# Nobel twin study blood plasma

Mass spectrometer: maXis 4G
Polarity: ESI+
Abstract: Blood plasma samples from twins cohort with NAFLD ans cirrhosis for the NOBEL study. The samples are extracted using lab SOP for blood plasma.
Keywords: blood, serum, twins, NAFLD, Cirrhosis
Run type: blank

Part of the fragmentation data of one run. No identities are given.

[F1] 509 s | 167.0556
[84.9587, 999]
[102.9691, 151]
[107.0588, 130]
[124.0171, 180]
[133.0084, 55]
[143.9952, 151]
[149.0421, 735]
[151.0238, 416]
[152.0298, 46]
[167.0560, 491]

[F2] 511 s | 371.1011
[80.9472, 141]
[91.0578, 116]
[110.1044, 65]
[149.0451, 84]
[183.0694, 84]
[252.8139, 84]
[266.9995, 191]
[282.9351, 72]
[285.0060, 469]
[287.2353, 86]
[299.0610, 128]
[309.1479, 67]
[311.9025, 88]
[331.3031, 69]
[355.0695, 999]
[357.0687, 168]
[362.2545, 67]
[369.2893, 84]

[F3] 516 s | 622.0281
[155.1375, 49]
[185.0807, 50]
[227.9262, 64]
[229.9250, 58]
[245.9333, 56]
[269.9340, 97]
[289.9456, 76]
[331.9547, 52]
[442.8283, 45]
[455.9485, 51]
[475.9809, 43]
[495.1791, 52]
[540.0010, 110]
[551.7479, 59]
[558.0212, 51]
[594.3808, 49]
[620.2576, 42]
[622.0308, 999]

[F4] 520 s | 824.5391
[126.0582, 144]
[139.0919, 148]
[161.0908, 137]
[181.0597, 137]
[184.0738, 999]
[194.1187, 196]
[234.2000, 141]
[239.0195, 163]
[277.2187, 218]
[281.1971, 152]
[299.8971, 159]
[400.9710, 189]
[448.2424, 170]
[477.7668, 141]
[535.2679, 163]
[561.2141, 144]
[698.8141, 181]
[824.5389, 644]

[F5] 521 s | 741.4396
[89.0620, 40]
[124.9996, 72]
[184.0742, 454]
[185.0731, 67]
[207.0728, 44]
[225.1642, 40]
[271.1461, 73]
[277.2158, 66]
[313.1302, 43]
[315.1800, 42]
[411.1165, 45]
[443.0142, 42]
[676.2844, 59]
[705.4907, 45]
[737.5153, 87]
[737.9437, 62]
[738.0607, 66]
[741.4401, 999]

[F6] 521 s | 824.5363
[99.9197, 74]
[123.0422, 74]
[129.0975, 76]
[161.0786, 95]
[184.0738, 999]
[205.0029, 85]
[228.1078, 76]
[307.9764, 89]
[508.2724, 78]
[530.7025, 78]
[582.4003, 83]
[654.1617, 89]
[775.8195, 112]
[806.9670, 74]
[808.5964, 87]
[810.6133, 112]
[822.0495, 74]
[824.5368, 218]

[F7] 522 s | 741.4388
[84.0793, 31]
[86.0962, 36]
[111.0453, 38]
[136.0466, 42]
[181.8845, 31]
[184.0728, 452]
[228.1243, 31]
[271.1161, 52]
[280.1379, 31]
[454.7366, 33]
[463.2133, 64]
[469.0081, 37]
[492.2577, 43]
[598.6615, 33]
[699.3784, 36]
[701.0894, 33]
[738.4877, 33]
[741.4377, 999]

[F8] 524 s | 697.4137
[124.9972, 79]
[143.0899, 30]
[179.1164, 32]
[184.0717, 780]
[228.8662, 29]
[259.7809, 29]
[265.1607, 34]
[357.0621, 36]
[360.7538, 28]
[403.1790, 27]
[429.9592, 31]
[437.1510, 30]
[441.1327, 32]
[463.2113, 29]
[525.6581, 27]
[542.8167, 33]
[634.4855, 27]
[697.4149, 999]

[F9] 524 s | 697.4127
[125.0015, 31]
[184.0734, 733]
[260.0836, 30]
[301.1601, 45]
[326.1013, 39]
[331.1691, 39]
[395.2402, 26]
[543.0191, 30]
[580.3784, 29]
[585.2883, 29]
[625.0501, 28]
[625.3237, 31]
[643.3877, 26]
[651.3997, 61]
[693.4664, 29]
[694.4553, 89]
[695.4715, 37]
[697.4132, 999]

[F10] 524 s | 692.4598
[121.0683, 94]
[133.0631, 63]
[172.9721, 60]
[184.0718, 388]
[199.0568, 134]
[203.0676, 68]
[205.1087, 97]
[209.1138, 95]
[211.1410, 63]
[216.1016, 61]
[233.1892, 171]
[271.1561, 89]
[277.2164, 129]
[314.8568, 66]
[535.3119, 61]
[596.2234, 82]
[625.1267, 68]
[692.4595, 999]

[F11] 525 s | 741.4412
[124.0828, 42]
[137.0779, 53]
[184.0753, 500]
[228.0939, 42]
[266.8874, 50]
[267.8345, 43]
[313.2272, 42]
[344.1437, 43]
[344.9826, 55]
[384.9886, 50]
[427.1791, 57]
[433.7537, 67]
[516.7580, 44]
[531.4043, 59]
[572.1942, 60]
[669.3319, 52]
[738.0715, 60]
[741.4404, 999]

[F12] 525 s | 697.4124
[124.9992, 74]
[166.0629, 62]
[184.0732, 638]
[185.0724, 30]
[243.1165, 30]
[271.1068, 29]
[300.9392, 26]
[316.1489, 37]
[361.2185, 31]
[419.7520, 27]
[483.2872, 26]
[490.3818, 28]
[495.3203, 43]
[590.1812, 31]
[612.6500, 26]
[693.4349, 29]
[694.4669, 38]
[697.4155, 999]

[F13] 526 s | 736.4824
[87.0426, 417]
[115.0777, 287]
[147.8451, 260]
[158.0962, 253]
[167.1022, 246]
[171.0284, 253]
[184.0740, 999]
[195.1166, 335]
[216.8620, 335]
[226.8472, 370]
[239.1215, 287]
[277.2119, 267]
[367.1981, 240]
[382.7249, 267]
[630.9381, 417]
[649.0015, 274]
[673.3888, 287]
[736.4786, 972]

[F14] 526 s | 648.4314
[121.0624, 58]
[125.0001, 65]
[139.0040, 58]
[147.0791, 61]
[152.9771, 76]
[161.0809, 73]
[216.0222, 62]
[227.0852, 68]
[233.1908, 237]
[234.1925, 87]
[272.1200, 56]
[277.2152, 109]
[278.2190, 79]
[342.9962, 56]
[528.1995, 59]
[532.3916, 62]
[601.9995, 64]
[648.4322, 999]

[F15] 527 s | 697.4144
[86.0954, 65]
[117.0905, 39]
[124.9994, 216]
[170.0520, 36]
[184.0733, 999]
[185.0802, 35]
[214.1478, 34]
[264.2624, 34]
[268.7820, 32]
[271.1463, 40]
[284.8409, 39]
[330.9673, 44]
[353.1567, 32]
[384.8637, 32]
[496.9695, 48]
[517.2736, 53]
[586.8278, 46]
[697.4146, 646]

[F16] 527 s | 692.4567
[92.0573, 192]
[135.1097, 131]
[163.1082, 267]
[165.0676, 180]
[184.0716, 909]
[243.0791, 128]
[274.8443, 131]
[277.2119, 131]
[284.7855, 173]
[321.2056, 184]
[324.0815, 128]
[329.1607, 146]
[379.1317, 135]
[379.1844, 176]
[459.0031, 131]
[590.8359, 150]
[613.0927, 131]
[692.4537, 999]

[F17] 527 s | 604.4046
[89.0597, 188]
[122.0687, 94]
[133.0750, 102]
[137.0582, 147]
[147.0791, 130]
[211.0914, 89]
[253.8081, 104]
[308.8166, 92]
[314.1437, 99]
[336.8324, 94]
[337.2055, 92]
[340.2261, 89]
[342.8790, 89]
[427.1337, 102]
[460.1641, 122]
[537.2750, 92]
[578.2543, 92]
[604.4086, 999]

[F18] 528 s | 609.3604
[92.9748, 25]
[161.0958, 51]
[184.0718, 29]
[184.8273, 25]
[197.1239, 26]
[266.9963, 24]
[271.1165, 35]
[325.7551, 21]
[347.1433, 22]
[354.6767, 26]
[359.1759, 32]
[364.8063, 22]
[497.2302, 23]
[514.1752, 22]
[605.4816, 24]
[606.4091, 43]
[607.2281, 25]
[609.3649, 999]

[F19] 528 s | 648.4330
[98.9820, 117]
[117.0562, 135]
[118.0732, 103]
[126.0313, 135]
[135.0859, 117]
[147.0798, 244]
[177.1125, 199]
[184.0710, 101]
[227.0841, 101]
[271.1151, 143]
[277.2174, 114]
[321.2339, 93]
[322.9914, 103]
[341.2635, 103]
[435.9636, 98]
[452.7993, 95]
[555.4113, 101]
[648.4374, 999]

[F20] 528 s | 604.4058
[165.0680, 59]
[171.0213, 63]
[210.1266, 78]
[227.1256, 59]
[228.0948, 68]
[231.0529, 70]
[233.1938, 170]
[277.2228, 65]
[313.2185, 65]
[321.2407, 116]
[352.0197, 68]
[447.2570, 114]
[508.1656, 59]
[522.8099, 104]
[534.8795, 59]
[559.3853, 133]
[573.5129, 63]
[604.4052, 999]

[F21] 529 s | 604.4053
[83.0234, 71]
[89.0590, 101]
[112.0848, 74]
[119.0876, 72]
[121.0650, 63]
[139.0056, 65]
[165.0936, 105]
[177.1091, 104]
[206.0919, 74]
[233.1893, 163]
[257.0256, 69]
[271.1512, 66]
[277.2181, 99]
[362.1713, 72]
[550.2323, 66]
[568.9972, 65]
[602.8531, 68]
[604.4062, 999]

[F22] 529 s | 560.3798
[89.0607, 220]
[121.0980, 230]
[134.0880, 171]
[144.0901, 230]
[149.0327, 171]
[156.0332, 191]
[165.0915, 269]
[170.0536, 206]
[178.1134, 191]
[249.1355, 171]
[299.0227, 186]
[418.6716, 211]
[460.8591, 186]
[483.4672, 171]
[490.0225, 186]
[515.3340, 206]
[520.1837, 191]
[560.3768, 999]

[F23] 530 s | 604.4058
[89.0601, 125]
[150.0991, 141]
[165.0875, 125]
[177.1092, 128]
[179.1794, 144]
[184.0910, 110]
[205.1098, 163]
[233.1972, 106]
[301.7160, 141]
[373.7001, 128]
[419.3155, 128]
[447.2580, 122]
[475.2603, 160]
[516.1437, 125]
[551.2059, 110]
[563.3526, 113]
[601.2757, 116]
[604.4072, 999]

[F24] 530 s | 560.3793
[165.0915, 88]
[184.0708, 114]
[222.8510, 65]
[233.1888, 99]
[277.2226, 70]
[278.2260, 83]
[318.2484, 63]
[327.2296, 75]
[328.2298, 104]
[359.9998, 78]
[371.7749, 97]
[403.2393, 131]
[437.8652, 71]
[511.2433, 78]
[515.3589, 122]
[519.5029, 63]
[553.8011, 71]
[560.3826, 999]

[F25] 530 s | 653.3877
[89.0622, 122]
[123.0426, 112]
[133.9722, 76]
[142.8996, 132]
[170.0629, 86]
[227.0945, 112]
[243.9681, 96]
[315.8413, 89]
[350.1504, 89]
[371.1236, 129]
[383.4298, 79]
[423.0133, 76]
[453.1874, 183]
[501.8289, 84]
[541.2733, 91]
[566.8386, 84]
[593.6730, 86]
[653.3843, 999]

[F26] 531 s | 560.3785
[113.0593, 71]
[129.0379, 82]
[133.0889, 210]
[147.0783, 71]
[177.1136, 113]
[183.0985, 70]
[210.1282, 79]
[223.0930, 68]
[231.2106, 70]
[233.1917, 216]
[363.2021, 84]
[425.0957, 91]
[515.3802, 110]
[516.3632, 79]
[518.6852, 90]
[518.7911, 79]
[519.3226, 137]
[560.3817, 999]

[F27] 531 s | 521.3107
[184.0741, 106]
[217.1186, 66]
[243.0229, 63]
[267.9056, 60]
[271.1461, 53]
[285.0117, 69]
[287.1137, 56]
[355.0667, 59]
[358.8338, 72]
[362.2520, 53]
[380.6901, 53]
[388.9846, 56]
[419.0987, 51]
[424.2545, 57]
[455.7634, 90]
[475.1778, 63]
[519.3077, 53]
[521.3102, 999]

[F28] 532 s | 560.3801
[79.9119, 104]
[142.9991, 88]
[149.0919, 90]
[196.0873, 93]
[289.1455, 93]
[366.2394, 96]
[370.9237, 93]
[404.2338, 90]
[404.9688, 101]
[446.9401, 167]
[471.3330, 90]
[481.0829, 117]
[492.7630, 112]
[493.2218, 93]
[494.2386, 101]
[500.1231, 101]
[557.2858, 98]
[560.3777, 999]

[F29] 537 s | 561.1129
[89.0601, 60]
[115.0795, 62]
[128.9804, 70]
[200.1033, 95]
[215.0588, 62]
[226.0496, 77]
[227.0191, 58]
[292.9575, 77]
[309.9919, 62]
[363.8469, 68]
[389.9765, 77]
[464.9847, 137]
[467.7930, 55]
[485.0499, 67]
[485.0707, 58]
[490.3718, 97]
[559.1345, 165]
[561.1127, 999]

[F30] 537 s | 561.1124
[181.1214, 44]
[184.9286, 49]
[209.0304, 38]
[223.0495, 58]
[224.0658, 53]
[233.1893, 56]
[244.9160, 43]
[277.9523, 56]
[288.8809, 58]
[371.2595, 47]
[441.2585, 42]
[467.9821, 40]
[515.3568, 41]
[517.3838, 40]
[544.7192, 42]
[558.3296, 70]
[559.1014, 49]
[561.1106, 999]

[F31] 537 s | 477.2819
[75.0293, 54]
[127.9286, 51]
[153.0685, 91]
[159.0889, 70]
[170.0558, 58]
[206.7996, 78]
[256.0754, 56]
[286.9929, 62]
[309.2052, 74]
[397.0402, 66]
[405.0099, 54]
[405.0396, 75]
[408.6726, 54]
[425.3331, 59]
[452.1957, 54]
[454.8575, 59]
[459.2908, 70]
[477.2847, 999]

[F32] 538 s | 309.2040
[109.0977, 26]
[113.0940, 32]
[121.0134, 31]
[153.0885, 40]
[169.0388, 27]
[170.0825, 50]
[173.0438, 30]
[174.9855, 26]
[208.9465, 36]
[218.8595, 22]
[223.9108, 36]
[247.1723, 30]
[251.0950, 34]
[269.1974, 23]
[276.8781, 36]
[302.0039, 34]
[307.1497, 56]
[309.2036, 999]

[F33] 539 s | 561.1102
[117.0702, 87]
[123.0386, 113]
[177.0999, 104]
[214.9567, 84]
[227.0405, 144]
[236.8857, 89]
[259.2029, 84]
[265.8560, 94]
[277.2161, 200]
[299.1964, 94]
[337.2050, 84]
[343.8271, 87]
[379.1574, 94]
[409.0685, 101]
[512.2367, 123]
[515.7985, 111]
[517.1820, 87]
[561.1116, 999]

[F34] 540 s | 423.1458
[95.0841, 85]
[97.1341, 78]
[135.0589, 95]
[166.0751, 81]
[175.9182, 107]
[183.0002, 120]
[185.0099, 85]
[196.9814, 78]
[198.0447, 78]
[269.1352, 85]
[301.0252, 112]
[371.7570, 156]
[381.9782, 100]
[385.1860, 85]
[399.1943, 103]
[400.7932, 127]
[417.2480, 83]
[423.1480, 999]

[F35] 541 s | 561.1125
[95.0074, 90]
[101.0577, 70]
[227.0406, 98]
[286.9299, 75]
[298.9917, 68]
[309.1992, 79]
[339.1369, 73]
[359.1603, 71]
[379.2563, 79]
[399.7631, 79]
[463.1745, 79]
[507.0899, 79]
[535.2206, 85]
[536.4882, 71]
[550.2002, 81]
[559.1179, 128]
[559.3235, 92]
[561.1116, 999]

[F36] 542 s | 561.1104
[205.1291, 33]
[209.0307, 47]
[273.9810, 36]
[281.0479, 32]
[299.0594, 58]
[299.0864, 69]
[301.0613, 47]
[360.9142, 30]
[436.1829, 34]
[443.1625, 34]
[514.2484, 30]
[518.1838, 30]
[519.5012, 30]
[559.1253, 34]
[559.1841, 40]
[559.2960, 42]
[559.3380, 35]
[561.1091, 999]

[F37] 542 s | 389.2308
[155.0062, 74]
[162.9441, 77]
[167.0539, 165]
[180.9596, 120]
[184.0780, 98]
[190.9708, 72]
[213.0254, 77]
[215.9778, 93]
[223.0714, 156]
[225.0422, 160]
[329.2352, 120]
[333.2462, 79]
[362.4277, 79]
[363.2623, 81]
[380.2515, 129]
[380.7751, 103]
[387.1878, 98]
[389.2279, 999]

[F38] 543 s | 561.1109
[133.0812, 20]
[157.0890, 20]
[188.8331, 19]
[221.0256, 21]
[223.0674, 78]
[225.0608, 33]
[226.0623, 25]
[265.1119, 19]
[299.0818, 23]
[300.0576, 27]
[316.9956, 19]
[344.2187, 23]
[403.2258, 25]
[465.8220, 20]
[510.0087, 20]
[559.1286, 39]
[559.5087, 19]
[561.1120, 999]

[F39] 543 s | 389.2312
[136.9312, 78]
[157.1190, 86]
[219.0110, 92]
[225.0446, 142]
[240.9391, 74]
[263.0065, 102]
[267.8842, 82]
[289.7923, 106]
[294.8895, 100]
[314.8063, 74]
[316.7599, 80]
[327.2352, 90]
[327.2777, 122]
[329.2064, 76]
[371.2636, 207]
[380.2698, 94]
[387.2485, 90]
[389.2328, 999]

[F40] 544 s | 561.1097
[128.1509, 35]
[223.0645, 82]
[225.0589, 33]
[227.0423, 56]
[233.1877, 72]
[265.1417, 31]
[269.0995, 30]
[281.0522, 33]
[299.0586, 68]
[300.0647, 36]
[301.0533, 40]
[303.8373, 35]
[342.0110, 37]
[359.1965, 33]
[379.0097, 36]
[437.2611, 39]
[559.1285, 76]
[561.1090, 999]

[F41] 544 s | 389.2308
[75.9250, 125]
[80.9472, 105]
[180.9564, 99]
[184.0782, 168]
[223.0627, 102]
[225.0419, 200]
[240.9935, 119]
[297.0807, 105]
[328.9843, 134]
[330.9123, 110]
[337.2205, 134]
[352.9993, 99]
[357.0662, 110]
[371.7564, 148]
[372.2630, 102]
[380.7719, 163]
[381.1148, 139]
[389.2314, 999]

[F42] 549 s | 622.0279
[180.1064, 38]
[235.1280, 44]
[245.9268, 43]
[248.9924, 38]
[269.9409, 38]
[273.0185, 39]
[276.0150, 44]
[287.9526, 55]
[291.9339, 48]
[331.9586, 59]
[344.2214, 49]
[418.8714, 41]
[426.7206, 42]
[558.0565, 48]
[570.2805, 48]
[597.3484, 80]
[619.4040, 58]
[622.0240, 999]

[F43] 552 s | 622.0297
[199.0225, 37]
[217.1152, 39]
[247.9010, 36]
[247.9316, 53]
[270.0693, 39]
[330.9162, 47]
[331.9569, 50]
[383.1510, 36]
[390.7574, 36]
[432.2122, 53]
[503.3367, 39]
[525.2485, 45]
[559.1353, 39]
[569.2729, 72]
[574.0175, 36]
[590.5861, 36]
[620.4216, 60]
[622.0319, 999]

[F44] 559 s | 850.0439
[80.9489, 141]
[149.9506, 149]
[152.9991, 119]
[157.1023, 149]
[184.0732, 735]
[236.9638, 156]
[276.0014, 175]
[277.9266, 212]
[406.1238, 163]
[411.9323, 145]
[462.2305, 171]
[604.3265, 123]
[718.2401, 137]
[766.4891, 141]
[767.4879, 156]
[790.5764, 197]
[807.9915, 999]
[819.0866, 141]

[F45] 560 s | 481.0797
[75.0267, 562]
[135.0624, 999]
[136.0631, 190]
[153.0750, 296]
[215.0880, 399]
[344.9777, 889]
[361.0135, 323]
[362.0074, 203]
[362.9921, 251]
[387.0023, 425]
[388.0025, 211]
[388.9937, 300]
[405.0120, 492]
[406.0183, 279]
[407.0053, 291]
[421.0425, 640]
[423.0226, 378]
[465.0408, 222]

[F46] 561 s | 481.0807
[75.0244, 246]
[135.0617, 999]
[153.0717, 544]
[165.0686, 181]
[177.0915, 185]
[197.0766, 346]
[215.0912, 459]
[324.9888, 177]
[343.0036, 338]
[361.0005, 197]
[362.9843, 286]
[381.2562, 189]
[387.0024, 729]
[388.0061, 362]
[404.9526, 185]
[405.0102, 431]
[421.0472, 633]
[422.0482, 294]

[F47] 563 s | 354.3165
[75.0257, 82]
[117.0748, 126]
[123.0831, 121]
[124.9982, 94]
[181.0863, 92]
[184.0739, 471]
[201.9756, 104]
[236.2340, 141]
[261.9936, 134]
[264.2686, 999]
[265.2754, 129]
[280.1318, 84]
[295.2752, 84]
[313.2903, 89]
[321.1983, 144]
[324.0392, 99]
[331.3058, 129]
[332.0698, 92]

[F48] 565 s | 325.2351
[80.0163, 926]
[81.0698, 731]
[133.9301, 853]
[191.0740, 585]
[196.0353, 560]
[221.0950, 560]
[243.8810, 828]
[254.0964, 439]
[264.2382, 609]
[284.9142, 780]
[288.8635, 658]
[291.2689, 999]
[301.2455, 633]

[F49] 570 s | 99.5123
[79.0005, 112]
[81.0316, 57]
[83.9952, 47]
[85.0231, 46]
[86.0192, 62]
[88.0053, 218]
[88.0216, 72]
[89.0033, 141]
[90.0875, 28]
[94.9439, 32]
[96.0114, 57]
[97.0090, 999]
[98.0046, 196]

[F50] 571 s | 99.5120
[78.9982, 87]
[83.9958, 68]
[85.0251, 61]
[87.0045, 118]
[88.0028, 306]
[89.0041, 192]
[96.0072, 81]
[97.0090, 999]
[98.0070, 306]

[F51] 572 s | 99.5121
[78.9988, 230]
[79.0166, 67]
[79.9976, 59]
[85.0238, 87]
[87.0032, 163]
[88.0051, 834]
[89.0016, 206]
[92.0040, 59]
[92.9511, 61]
[92.9999, 85]
[96.0069, 108]
[97.0097, 999]
[98.0035, 191]

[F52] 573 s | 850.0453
[104.9969, 122]
[120.0856, 137]
[137.9376, 106]
[184.0730, 679]
[245.9360, 153]
[273.0108, 108]
[296.0001, 159]
[314.9427, 137]
[342.8168, 106]
[470.1486, 106]
[509.8882, 111]
[522.2211, 119]
[563.9748, 116]
[663.8365, 137]
[675.9792, 238]
[807.9938, 999]
[809.0092, 172]
[846.4924, 106]

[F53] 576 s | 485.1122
[149.0446, 6]
[207.0319, 10]
[208.0354, 7]
[209.0304, 10]
[223.0661, 22]
[224.0640, 16]
[225.0460, 22]
[227.0400, 17]
[297.0871, 8]
[298.0827, 15]
[299.0767, 16]
[300.0701, 7]
[301.0605, 19]
[303.0561, 6]
[357.0616, 8]
[373.0979, 14]
[379.2586, 6]
[485.1125, 999]

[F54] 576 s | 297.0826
[169.1589, 160]
[178.9989, 274]
[191.0017, 149]
[192.9138, 203]
[192.9798, 231]
[225.0423, 615]
[227.0213, 206]
[233.8987, 185]
[248.9873, 267]
[265.0182, 494]
[266.0236, 263]
[267.0044, 640]
[268.0021, 291]
[268.9423, 142]
[281.0502, 999]
[282.0525, 228]
[283.0328, 579]
[283.8151, 149]

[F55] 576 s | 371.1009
[149.0437, 75]
[151.0433, 55]
[167.0376, 62]
[250.9668, 130]
[267.0004, 176]
[268.9738, 98]
[281.0488, 117]
[282.0420, 69]
[285.0118, 711]
[293.3285, 62]
[303.0183, 97]
[331.3079, 85]
[332.3078, 75]
[355.0690, 999]
[356.0745, 486]
[357.0689, 312]
[369.1823, 56]
[371.1005, 85]

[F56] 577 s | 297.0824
[191.0010, 76]
[205.0136, 117]
[207.0317, 151]
[209.0167, 73]
[225.0437, 275]
[227.0225, 145]
[248.9885, 269]
[256.2654, 117]
[265.0197, 445]
[266.0207, 116]
[266.9994, 435]
[267.9998, 246]
[281.0511, 999]
[282.0548, 200]
[283.0302, 859]
[284.0287, 193]
[285.0227, 70]
[297.0825, 207]

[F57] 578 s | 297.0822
[190.9987, 119]
[205.0144, 52]
[207.0300, 153]
[208.0333, 54]
[209.0110, 86]
[225.0438, 403]
[227.0262, 62]
[248.9902, 258]
[256.2618, 45]
[265.0195, 369]
[266.9978, 400]
[267.9981, 70]
[268.9839, 74]
[281.0501, 999]
[282.0523, 188]
[283.0292, 799]
[284.0308, 124]
[285.0255, 50]

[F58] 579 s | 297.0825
[191.0007, 210]
[205.0141, 135]
[207.0331, 115]
[209.0075, 176]
[225.0438, 326]
[227.0235, 74]
[229.0020, 89]
[248.9888, 309]
[249.9860, 116]
[265.0206, 169]
[266.0214, 76]
[266.9997, 596]
[268.0011, 170]
[281.0507, 999]
[282.0507, 294]
[283.0312, 892]
[285.0310, 130]
[297.0829, 92]

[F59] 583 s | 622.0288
[125.9895, 56]
[131.0644, 58]
[149.0463, 87]
[175.0349, 67]
[184.0739, 119]
[249.9281, 62]
[269.9278, 64]
[291.2242, 59]
[297.1626, 81]
[351.9617, 81]
[439.7866, 62]
[477.9818, 69]
[532.9033, 72]
[558.0107, 78]
[564.8687, 70]
[567.6796, 67]
[605.9610, 61]
[622.0279, 999]

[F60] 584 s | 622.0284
[124.9964, 122]
[184.9656, 161]
[195.1050, 157]
[217.0534, 222]
[248.9127, 186]
[267.9373, 145]
[274.9282, 148]
[289.9507, 135]
[311.9409, 209]
[329.9583, 132]
[337.2129, 193]
[339.8380, 138]
[393.9590, 180]
[433.9675, 141]
[475.9890, 186]
[477.9780, 135]
[540.0082, 186]
[622.0251, 999]
